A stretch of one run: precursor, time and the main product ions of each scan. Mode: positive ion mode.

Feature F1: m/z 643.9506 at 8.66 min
  87.043/28
  117.095/23
  235.163/24
  284.259/19
  345.773/20
  640.917/37
  641.434/61
  641.479/22
  642.432/23
  643.953/100

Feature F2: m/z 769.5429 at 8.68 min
  87.045/76
  115.074/35
  200.124/31
  233.166/37
  563.387/33
  621.410/33
  748.517/47
  749.020/43
  767.066/44
  769.535/100

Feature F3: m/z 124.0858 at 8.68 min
  115.962/2
  124.087/100

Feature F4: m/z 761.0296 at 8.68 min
  87.044/28
  117.090/52
  175.131/39
  229.144/21
  233.175/37
  262.203/31
  445.229/20
  757.521/100
  758.010/68
  758.525/50

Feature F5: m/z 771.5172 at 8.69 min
  87.043/19
  115.074/11
  117.090/12
  175.133/9
  447.288/6
  621.423/7
  679.455/7
  769.041/21
  769.545/10
  771.514/100

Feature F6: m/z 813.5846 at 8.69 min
  117.091/100
  186.122/35
  233.171/32
  331.210/18
  505.343/24
  563.373/25
  679.465/29
  805.075/18
  810.617/18
  813.584/87

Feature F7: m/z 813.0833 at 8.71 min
  117.091/38
  175.132/46
  186.124/22
  331.224/16
  337.104/23
  679.464/21
  810.557/15
  810.594/18
  811.571/18
  813.082/100

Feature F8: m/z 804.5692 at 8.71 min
  101.095/24
  117.090/100
  175.131/79
  186.124/29
  215.146/57
  233.175/35
  291.217/21
  302.207/33
  331.225/29
  563.378/37

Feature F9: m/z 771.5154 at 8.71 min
  87.042/7
  115.074/8
  117.092/14
  175.134/11
  215.146/7
  621.418/11
  749.017/7
  769.038/23
  769.531/15
  771.515/100

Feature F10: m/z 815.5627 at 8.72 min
  117.091/5
  175.134/3
  215.143/2
  244.166/2
  273.188/2
  447.289/2
  679.460/2
  813.084/23
  813.590/16
  815.561/100

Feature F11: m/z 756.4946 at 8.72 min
  87.044/16
  145.088/3
  258.160/4
  287.188/3
  337.104/15
  733.490/5
  733.986/4
  754.018/25
  754.518/22
  756.494/100

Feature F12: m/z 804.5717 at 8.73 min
  117.090/100
  175.132/90
  186.123/56
  215.144/65
  233.174/58
  244.167/55
  273.187/56
  302.210/39
  331.227/41
  505.335/28

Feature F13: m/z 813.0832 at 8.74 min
  117.090/23
  175.134/19
  215.145/16
  389.253/13
  447.292/15
  563.377/17
  621.418/18
  679.457/12
  737.498/17
  813.083/100

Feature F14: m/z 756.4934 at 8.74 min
  81.033/5
  87.043/16
  203.128/4
  287.185/4
  337.105/9
  733.492/4
  733.985/4
  754.020/40
  754.520/25
  756.497/100

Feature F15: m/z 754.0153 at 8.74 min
  81.032/13
  87.044/99
  229.141/12
  337.106/35
  733.993/20
  734.498/17
  751.530/21
  751.576/13
  752.035/16
  754.017/100

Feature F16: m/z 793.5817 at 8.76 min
  87.044/30
  108.087/33
  117.091/80
  137.109/30
  157.123/25
  175.133/100
  204.153/65
  233.176/58
  262.196/21
  291.216/37

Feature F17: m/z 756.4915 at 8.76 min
  87.044/16
  145.085/4
  200.123/4
  203.126/3
  337.104/12
  445.238/3
  733.496/7
  754.016/39
  754.516/36
  756.496/100

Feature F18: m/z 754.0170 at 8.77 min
  87.044/56
  200.123/11
  203.128/13
  258.162/11
  337.106/22
  733.489/16
  733.990/13
  751.473/10
  751.543/28
  754.022/100

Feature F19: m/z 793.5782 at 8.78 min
  99.081/24
  101.094/19
  115.074/34
  117.091/92
  159.139/17
  175.132/87
  204.156/35
  233.174/100
  262.195/27
  291.214/52

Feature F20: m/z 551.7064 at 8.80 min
  186.122/9
  244.173/7
  282.277/14
  298.345/9
  302.213/8
  409.788/7
  495.251/8
  506.338/8
  531.316/7
  551.706/100

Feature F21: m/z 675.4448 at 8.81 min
  87.044/7
  299.257/6
  337.105/51
  357.276/9
  365.135/100
  366.138/11
  652.453/7
  672.976/14
  673.488/10
  675.449/45

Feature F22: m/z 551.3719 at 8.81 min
  186.125/7
  193.778/7
  215.145/9
  229.146/6
  282.280/7
  296.254/9
  296.338/6
  298.351/8
  338.110/8
  551.371/100

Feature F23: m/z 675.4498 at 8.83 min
  117.092/9
  157.120/7
  337.105/39
  338.105/5
  357.284/5
  365.136/100
  366.142/8
  672.965/14
  673.461/10
  675.448/75

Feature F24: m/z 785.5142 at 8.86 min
  81.030/7
  87.044/28
  99.083/8
  229.145/7
  258.164/8
  762.519/12
  763.021/12
  783.041/32
  783.539/37
  785.515/100

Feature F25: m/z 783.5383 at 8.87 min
  87.044/62
  337.101/12
  733.997/13
  762.509/24
  763.027/24
  763.517/15
  780.554/23
  781.060/12
  781.578/18
  783.546/100

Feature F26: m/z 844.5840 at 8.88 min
  87.043/2
  117.090/4
  175.133/4
  365.135/4
  737.505/3
  841.233/4
  841.570/4
  842.107/12
  842.607/21
  844.583/100

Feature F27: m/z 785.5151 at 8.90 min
  87.044/26
  203.129/6
  229.144/4
  365.138/3
  762.516/8
  763.018/3
  763.513/3
  783.036/33
  783.541/23
  785.515/100

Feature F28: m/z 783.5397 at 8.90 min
  81.032/11
  87.044/80
  203.125/8
  261.169/12
  762.516/13
  763.011/18
  780.560/13
  781.056/20
  781.567/20
  783.538/100

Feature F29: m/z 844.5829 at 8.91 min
  117.091/3
  175.132/3
  505.331/2
  563.377/2
  679.456/3
  737.503/2
  841.581/2
  842.103/16
  842.604/14
  844.585/100

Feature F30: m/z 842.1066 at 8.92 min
  101.095/13
  117.090/26
  175.132/22
  233.178/10
  447.290/16
  448.293/10
  505.337/17
  563.379/19
  621.417/11
  842.104/100

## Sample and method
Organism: Homo sapiens
Mass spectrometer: maXis
Preparation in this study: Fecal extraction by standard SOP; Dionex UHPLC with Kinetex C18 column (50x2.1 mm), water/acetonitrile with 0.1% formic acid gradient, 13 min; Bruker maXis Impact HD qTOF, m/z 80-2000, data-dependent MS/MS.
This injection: material: feces
Title: Danone fermentation study
Tags: fecal, fermentation, fermented foods
